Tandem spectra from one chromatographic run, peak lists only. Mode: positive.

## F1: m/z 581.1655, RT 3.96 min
111.044:7 145.017:4 149.071:5 155.070:27 158.117:3 163.028:20 173.081:7 181.038:5 193.097:6 207.054:4 213.101:3 217.107:6 219.076:3 231.113:5 251.080:100 252.083:10 255.053:6 259.107:20 260.111:4 273.064:25 274.068:3 291.075:4 303.134:4 317.090:5 361.117:69 362.120:12 475.208:3 581.164:15

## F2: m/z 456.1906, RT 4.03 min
455.188:100 456.131:3 456.192:62

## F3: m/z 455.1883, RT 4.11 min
455.188:100

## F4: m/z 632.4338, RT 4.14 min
85.065:3 87.045:5 89.060:4 103.076:15 111.044:2 116.144:2 129.091:5 147.102:7 149.071:7 155.070:10 173.081:4 173.117:2 193.097:5 200.237:100 201.241:15 208.102:2 217.107:5 300.087:2 433.206:4

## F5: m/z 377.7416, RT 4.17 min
83.050:15 83.086:4 85.066:2 87.045:3 89.024:3 89.060:20 100.052:7 101.060:12 103.076:13 111.044:45 112.048:3 113.060:3 114.092:3 127.075:7 129.055:15 133.086:9 147.102:3 149.073:4 155.070:100 156.074:10 173.081:58 174.084:6 177.112:3 199.097:6 208.102:32 217.107:54 218.111:6 261.133:9

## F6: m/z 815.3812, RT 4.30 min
83.050:5 111.044:22 129.055:6 149.071:22 155.070:100 156.074:9 173.081:50 174.084:4 175.050:6 175.087:6 193.097:28 199.096:4 213.102:16 215.118:5 217.107:52 218.110:6 231.113:4 259.107:36 260.111:5 261.133:9 303.134:5 365.170:22 366.174:5 389.180:11 433.207:23 434.210:6 581.269:5 649.307:5

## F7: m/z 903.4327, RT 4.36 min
83.050:6 111.044:18 127.075:3 129.055:5 149.071:21 155.070:100 156.074:8 173.081:28 175.050:6 175.087:6 193.097:23 199.096:4 213.102:14 215.118:5 217.107:39 218.110:4 231.113:4 259.107:29 260.111:4 261.133:10 303.133:5 365.170:15 389.180:5 433.206:19 434.210:4 581.271:4 649.306:8 650.311:3

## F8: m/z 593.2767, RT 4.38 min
83.050:5 89.060:3 99.044:94 100.048:6 101.060:4 103.076:4 111.044:18 123.092:59 124.095:5 127.076:3 129.055:5 149.071:27 155.070:100 156.074:10 161.081:6 173.081:26 199.096:3 217.107:32 218.110:4 261.133:10 271.155:9 297.134:7 315.143:10 323.113:5 389.180:5 433.206:21 434.210:6 445.198:5

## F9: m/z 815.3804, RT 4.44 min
83.050:6 111.044:23 129.055:7 149.071:20 155.070:100 156.074:9 173.081:53 174.084:4 175.050:6 175.087:5 193.097:29 213.102:11 215.118:5 217.107:50 218.110:6 231.113:8 241.097:5 259.107:41 260.111:7 261.134:7 303.134:7 365.170:25 366.174:6 389.180:10 433.206:23 434.210:5 581.270:6 649.306:5

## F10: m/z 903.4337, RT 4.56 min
83.050:6 111.044:19 127.075:3 129.055:5 149.071:18 155.070:100 156.074:9 173.081:29 175.050:5 175.087:5 193.097:22 199.097:3 213.102:9 215.118:4 217.107:36 218.111:4 231.113:7 241.097:4 259.108:34 260.111:5 261.133:11 303.134:6 365.171:17 389.180:5 433.207:18 434.209:4 581.270:5 649.307:7

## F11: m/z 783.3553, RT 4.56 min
83.050:12 101.060:10 111.044:56 129.055:22 147.065:6 149.071:20 155.070:100 156.074:9 158.118:5 173.081:61 175.050:5 185.081:15 193.097:13 213.102:9 217.107:44 218.110:6 229.107:12 231.113:5 259.108:21 273.097:9 365.171:10 389.180:7 401.181:27 402.183:6 433.206:11 617.280:28 618.283:11 783.354:11

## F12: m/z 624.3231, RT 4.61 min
83.050:5 89.060:6 103.076:20 111.044:15 113.060:100 114.063:7 114.092:3 129.055:4 133.086:4 147.101:5 149.071:3 155.070:84 156.074:8 173.081:27 175.097:9 199.097:3 217.107:36 218.110:5 225.043:20 226.043:5 227.022:4 261.133:12 329.159:13 330.163:3 389.180:5 433.207:31 434.211:8 545.259:3

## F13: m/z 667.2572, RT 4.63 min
89.061:1 103.076:4 111.044:3 129.054:1 133.086:1 147.102:2 155.070:13 173.081:6 200.237:2 217.107:6 219.076:4 225.043:5 227.022:1 251.059:1 261.133:1 345.153:1 389.181:2 405.163:1 431.142:1 433.205:2 475.206:1 493.215:2 494.217:1 501.185:1 519.194:2 520.198:1 623.284:1 667.258:100

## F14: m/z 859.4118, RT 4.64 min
83.051:6 103.076:6 111.044:23 114.092:8 129.055:6 149.071:6 155.070:100 156.076:11 158.117:17 173.081:46 174.084:4 175.087:32 193.097:24 217.107:49 218.110:7 219.076:9 227.022:5 237.123:8 261.133:13 303.133:7 389.180:8 391.187:6 409.196:9 433.207:30 434.210:10 649.306:7 650.311:5 859.422:4

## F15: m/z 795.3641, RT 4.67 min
83.050:6 101.060:3 111.044:19 127.076:3 129.055:6 149.071:4 155.070:100 156.074:7 173.081:55 174.084:4 193.097:4 199.096:4 217.107:43 218.110:4 231.113:3 259.107:9 261.133:5 303.134:2 345.154:3 389.180:14 390.184:3 433.207:21 434.210:5 605.279:3 649.307:5 650.310:2

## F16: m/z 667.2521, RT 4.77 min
83.050:3 89.060:4 103.076:14 111.044:11 114.092:3 127.076:2 129.055:3 147.101:2 149.071:2 155.070:51 156.074:3 158.118:2 173.081:24 199.097:2 217.107:25 218.110:2 219.076:19 261.133:7 281.113:3 325.140:2 345.153:3 389.180:9 433.207:9 435.174:3 493.213:2 519.191:2 649.305:2 667.258:100

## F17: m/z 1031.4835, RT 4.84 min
83.050:7 111.044:23 129.055:6 149.071:14 155.070:100 156.074:7 173.081:41 174.084:4 175.050:6 175.087:5 193.097:21 199.097:4 213.102:13 215.118:5 217.107:35 218.110:4 231.113:5 259.108:29 260.110:4 261.133:6 303.134:5 365.170:14 384.119:6 389.181:8 433.207:15 434.211:3 581.271:4 649.305:5

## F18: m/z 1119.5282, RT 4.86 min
83.050:7 111.044:16 127.076:4 129.055:5 149.071:14 155.070:100 156.074:8 173.081:27 175.050:5 175.087:5 193.097:20 199.096:3 213.102:11 215.118:4 217.107:31 218.110:3 231.112:5 241.097:3 259.108:26 260.111:4 261.133:8 303.133:5 365.170:11 389.180:6 433.207:14 434.210:3 581.271:5 649.307:5

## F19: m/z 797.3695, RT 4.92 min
83.050:8 111.044:23 127.076:4 129.055:6 149.071:12 155.070:100 156.074:9 173.081:23 175.050:7 175.087:4 193.097:17 213.102:9 215.118:4 217.107:21 231.113:18 241.097:9 259.108:54 260.111:9 261.133:5 285.123:4 303.134:15 347.160:4 365.170:8 389.180:4 433.207:7 475.206:7 519.233:4 797.369:11

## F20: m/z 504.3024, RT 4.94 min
87.045:2 95.016:3 103.076:100 104.079:6 115.075:3 135.047:2 147.047:6 147.102:25 155.070:2 159.102:3 163.060:2 167.055:2 181.071:7 191.073:5 193.071:2 207.087:13 208.087:2 251.113:10 252.114:2 263.113:3

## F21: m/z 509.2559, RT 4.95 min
155.070:1 257.136:1 301.162:3 302.166:1 509.257:100

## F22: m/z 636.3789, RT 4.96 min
87.045:3 89.060:4 95.016:4 103.076:100 104.079:5 115.076:4 117.091:3 133.086:3 147.047:15 147.101:27 155.070:4 159.102:4 167.055:2 173.081:2 181.071:3 191.073:6 193.071:2 207.087:6 235.100:3 251.113:6 263.113:3

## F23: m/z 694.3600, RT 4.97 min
83.050:6 101.060:2 111.044:17 127.075:4 129.055:3 155.070:100 156.074:12 173.081:25 174.084:3 199.097:3 217.107:28 218.110:4 261.133:5 389.180:4 433.207:4 605.279:3 649.306:17 650.310:3

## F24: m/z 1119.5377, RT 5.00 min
83.050:6 111.044:19 127.075:4 129.055:5 149.071:12 155.070:100 156.074:8 173.081:28 175.050:5 175.087:5 193.097:20 199.097:3 213.102:8 215.118:4 217.107:31 218.110:3 231.113:8 241.097:4 259.108:31 260.111:5 261.133:8 303.134:6 365.170:14 389.180:5 433.207:13 434.210:3 581.270:4 649.306:5

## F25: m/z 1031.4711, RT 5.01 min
83.050:7 111.044:21 114.092:9 127.075:4 129.055:6 149.071:12 155.070:100 156.074:8 158.117:18 173.081:40 175.050:5 175.087:4 193.097:20 213.102:8 215.118:5 217.107:34 231.113:8 241.097:4 259.107:34 260.111:6 261.133:6 303.133:6 365.170:16 389.181:8 433.207:15 434.210:3 581.270:5 649.306:5

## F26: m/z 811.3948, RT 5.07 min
83.050:6 99.045:4 101.060:49 103.076:4 111.044:15 114.092:3 123.092:4 127.075:3 129.055:5 149.071:9 155.070:100 156.074:9 163.097:3 173.081:25 193.097:3 199.096:3 217.107:33 218.110:4 219.076:3 259.107:3 261.133:7 317.159:9 389.180:5 433.207:20 434.210:5 533.259:3 649.306:6 650.310:3

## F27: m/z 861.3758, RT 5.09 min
83.050:6 89.060:5 107.071:6 111.044:23 129.055:5 149.071:36 155.070:100 156.074:8 173.081:25 175.050:4 175.087:9 193.097:29 217.107:30 219.076:42 220.079:5 231.113:7 241.097:9 259.107:28 261.133:6 281.113:6 303.134:8 321.144:5 347.160:6 365.170:27 366.174:6 433.206:10 581.270:5 861.375:6

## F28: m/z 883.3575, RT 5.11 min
83.051:1 103.076:1 111.044:4 127.077:1 129.056:1 149.073:2 155.070:17 156.074:2 158.119:1 173.081:6 217.107:6 218.114:1 219.079:1 261.137:1 389.189:2 433.206:3 434.219:1 475.215:1 543.254:1 561.253:1 647.258:1 649.319:1 709.311:2 710.333:1 717.291:2 735.294:3 736.299:1 883.357:100

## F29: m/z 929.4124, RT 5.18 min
83.050:7 89.060:3 101.060:2 107.071:4 111.044:21 127.075:4 129.055:4 155.070:100 156.073:8 173.081:29 174.084:2 175.050:3 199.097:4 201.066:3 217.107:37 218.110:4 219.076:45 220.079:5 261.133:7 263.102:4 281.113:6 325.139:4 389.180:6 433.206:15 434.210:4 435.174:4 649.306:5 650.309:2

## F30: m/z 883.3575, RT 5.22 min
83.050:2 89.061:1 103.077:1 111.044:6 113.061:1 114.093:1 129.056:2 149.073:2 155.070:27 156.076:2 158.120:1 173.081:12 174.087:1 217.107:11 218.114:1 219.076:5 261.134:2 389.179:3 433.206:5 434.218:1 475.213:1 561.253:2 649.312:2 709.314:2 717.297:1 735.294:2 736.318:1 883.358:100

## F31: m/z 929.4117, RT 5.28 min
83.051:7 89.060:4 101.060:5 107.072:4 111.044:20 114.092:7 127.075:5 129.056:6 155.070:100 156.074:8 158.118:9 173.081:28 174.084:3 199.097:3 217.107:35 218.114:4 219.076:36 220.083:4 261.133:6 263.102:5 281.113:5 325.140:4 389.180:5 433.207:15 434.212:4 435.174:4 649.305:5 929.419:2

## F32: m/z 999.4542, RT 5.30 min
83.050:10 101.060:5 111.044:40 129.055:13 149.071:14 155.070:100 156.074:7 173.081:46 174.084:5 175.050:6 175.087:5 185.081:14 193.097:23 213.102:15 215.118:7 217.107:33 229.107:8 231.113:13 241.097:8 259.108:45 260.111:7 303.134:9 365.171:23 366.174:5 401.181:28 402.184:6 433.206:10 617.281:5

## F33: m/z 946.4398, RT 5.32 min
83.050:6 89.060:3 107.071:4 111.044:20 127.076:4 129.055:5 155.070:100 156.074:8 173.081:30 174.084:3 199.096:4 217.107:37 218.110:4 219.076:47 220.080:6 261.133:8 263.102:4 281.113:7 325.139:6 347.160:2 389.180:5 433.207:16 434.210:4 435.174:5 477.231:2 649.306:7 650.311:3 929.412:3

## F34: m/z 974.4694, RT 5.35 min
83.050:6 89.060:4 107.071:5 111.044:18 127.075:4 129.055:4 155.070:100 156.074:8 173.081:28 199.097:4 217.107:40 218.110:5 219.076:44 220.080:5 261.133:9 263.102:4 281.113:8 325.139:6 389.180:6 391.149:3 433.207:21 434.210:4 435.174:6 477.233:2 649.306:10 650.310:4 929.410:5 930.417:2

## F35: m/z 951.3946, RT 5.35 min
155.072:2 156.076:1 173.083:1 219.080:1 473.209:1 543.253:1 777.366:1 907.405:2 908.405:1 951.394:100

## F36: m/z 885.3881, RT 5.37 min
83.050:7 89.060:3 107.071:3 111.044:17 127.075:4 129.055:5 149.071:5 155.070:100 156.074:8 173.081:33 174.084:3 193.097:3 199.097:4 217.107:36 218.110:4 219.076:48 220.080:6 237.087:4 261.133:9 263.102:4 281.113:6 325.139:6 347.160:3 389.180:11 433.207:11 435.175:5 605.281:5 885.386:3

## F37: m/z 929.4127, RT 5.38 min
83.050:6 89.060:4 101.060:2 107.071:5 111.044:20 127.076:4 129.055:3 155.070:100 156.074:8 173.081:29 174.084:3 175.050:2 199.096:4 217.107:38 218.110:4 219.076:47 220.080:5 261.133:8 263.103:5 281.113:7 325.139:7 347.160:2 389.181:6 433.207:17 434.210:4 435.174:5 649.306:5 650.310:2

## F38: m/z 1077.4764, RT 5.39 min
83.050:6 107.071:5 111.044:22 127.076:4 129.055:5 149.071:30 155.070:100 156.074:8 173.081:26 175.050:7 175.087:8 193.097:25 213.102:10 215.118:4 217.107:29 219.076:33 220.080:4 231.113:6 241.097:6 259.108:31 260.111:4 261.133:6 281.113:4 303.134:6 323.113:6 365.170:16 389.181:4 433.207:9

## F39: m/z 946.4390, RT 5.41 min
83.050:6 89.060:3 101.060:3 107.071:5 111.044:20 127.075:4 129.055:3 155.070:100 156.074:8 173.081:29 199.096:4 217.107:39 218.110:4 219.076:47 220.080:6 261.133:9 263.103:4 281.113:9 325.139:6 389.180:5 433.207:22 434.210:5 435.173:6 477.233:3 649.306:10 650.310:4 929.412:5 930.414:3

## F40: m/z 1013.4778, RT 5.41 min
83.050:8 111.044:21 127.076:4 129.055:6 149.071:9 155.070:100 156.074:8 173.081:21 175.050:6 193.097:15 213.102:8 215.118:4 217.107:19 231.113:14 241.097:8 251.080:18 259.108:40 260.111:7 261.134:4 273.064:4 285.123:5 303.134:13 361.117:18 365.170:5 389.180:4 433.206:5 475.207:5 519.234:4

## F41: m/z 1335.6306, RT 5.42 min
83.050:7 111.044:17 127.076:5 129.055:5 149.071:9 155.070:100 156.074:6 173.081:24 175.050:5 175.087:4 193.097:16 199.097:3 213.102:7 215.117:3 217.107:24 218.111:3 231.113:8 241.097:4 259.108:29 260.110:3 261.133:7 303.133:6 365.170:9 389.181:4 433.207:9 475.206:2 581.271:3 649.306:4

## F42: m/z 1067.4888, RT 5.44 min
83.050:11 101.060:6 111.044:36 123.081:2 127.076:5 129.055:12 147.065:3 155.070:100 156.074:8 173.081:43 174.084:3 185.081:8 199.096:3 200.237:10 201.241:6 217.107:32 218.110:3 229.107:8 261.133:5 345.153:2 389.181:7 401.181:16 402.184:3 433.207:11 434.210:2 617.280:6 618.282:2 649.307:3

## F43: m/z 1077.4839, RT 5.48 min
83.051:5 89.060:4 107.072:4 111.044:23 127.076:4 129.056:6 149.071:28 155.070:100 156.076:8 173.081:25 175.050:7 175.087:8 193.100:25 213.102:9 215.119:4 217.107:31 219.076:36 231.113:6 241.101:6 259.108:28 260.111:5 261.133:8 303.134:6 323.113:6 365.170:17 389.181:4 433.207:10 581.271:5

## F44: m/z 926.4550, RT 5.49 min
83.050:6 111.044:14 127.075:4 129.055:4 155.070:100 156.074:9 173.081:24 174.084:2 199.097:3 217.107:24 218.110:3 261.133:4 389.180:5 433.207:7 865.405:6 866.409:4 909.432:6 910.436:3

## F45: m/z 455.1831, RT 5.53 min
83.050:5 89.060:1 100.052:3 101.060:2 111.044:14 125.019:1 127.075:2 129.055:3 155.070:41 156.074:4 167.020:1 173.081:13 174.084:1 199.096:2 208.102:11 217.107:9 218.110:1 255.073:2 259.074:3 261.103:4 261.133:3 277.057:2 316.151:3 347.129:2 369.150:1 389.180:1 433.210:1 455.188:100

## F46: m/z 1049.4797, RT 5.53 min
83.050:9 101.060:4 111.044:38 113.061:2 123.081:4 127.075:4 129.055:13 147.066:2 147.080:3 155.070:100 156.074:9 173.081:37 174.087:3 175.078:5 185.084:3 199.096:3 217.107:28 218.111:3 221.081:3 229.107:10 247.097:2 261.134:3 345.154:2 389.181:7 433.207:8 649.310:2 1049.480:4

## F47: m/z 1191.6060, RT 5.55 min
83.050:6 111.044:14 113.060:2 123.081:26 127.075:4 129.055:4 149.071:11 155.070:100 156.074:7 173.081:22 199.096:3 217.107:22 218.110:2 271.144:13 327.206:6 389.180:5 433.206:7 821.380:3 865.405:15 866.409:7

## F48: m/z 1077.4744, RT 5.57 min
83.050:7 107.071:5 111.044:22 129.055:5 149.071:29 155.070:100 156.074:8 173.081:25 175.050:5 175.087:7 193.097:25 213.102:5 215.118:4 217.107:30 219.076:35 220.080:4 231.113:7 241.097:8 259.107:31 260.111:4 261.133:5 303.133:8 323.113:4 347.160:5 365.170:19 366.174:4 433.207:9 581.270:4

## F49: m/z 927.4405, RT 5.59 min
83.050:6 83.086:2 101.060:2 111.044:18 127.075:4 129.055:6 155.070:100 156.074:10 173.081:30 174.084:3 199.096:4 217.107:32 218.110:4 219.076:2 261.133:8 389.180:8 401.180:2 433.207:12 434.210:3 477.233:3 605.280:3 649.306:4

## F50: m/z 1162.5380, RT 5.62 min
83.050:7 101.060:2 107.071:3 111.044:18 127.075:4 129.055:5 155.070:100 156.074:8 173.081:26 174.084:2 199.097:4 201.066:2 217.107:31 218.110:3 219.076:37 220.080:4 261.133:7 263.102:4 281.113:5 325.139:3 389.180:6 433.207:12 434.210:3 435.175:4 477.233:2 649.306:6

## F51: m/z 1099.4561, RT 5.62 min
83.050:1 111.044:6 113.061:1 114.092:1 129.056:2 149.073:2 155.070:27 156.075:1 158.120:1 173.081:8 199.099:1 217.107:8 219.076:9 261.137:1 389.183:1 405.169:1 431.148:1 433.215:4 475.210:1 559.228:1 605.293:1 647.258:1 777.370:1 925.426:2 926.434:1 933.391:1 951.409:3 1099.458:100

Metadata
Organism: Homo sapiens
MS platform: Q Exactive
Preparation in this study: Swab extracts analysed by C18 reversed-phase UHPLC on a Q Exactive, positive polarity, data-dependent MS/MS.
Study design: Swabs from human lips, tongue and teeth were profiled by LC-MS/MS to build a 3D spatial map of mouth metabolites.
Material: mouth swab
Method: C18 RP-UHPLC, Q Exactive, positive mode
Project: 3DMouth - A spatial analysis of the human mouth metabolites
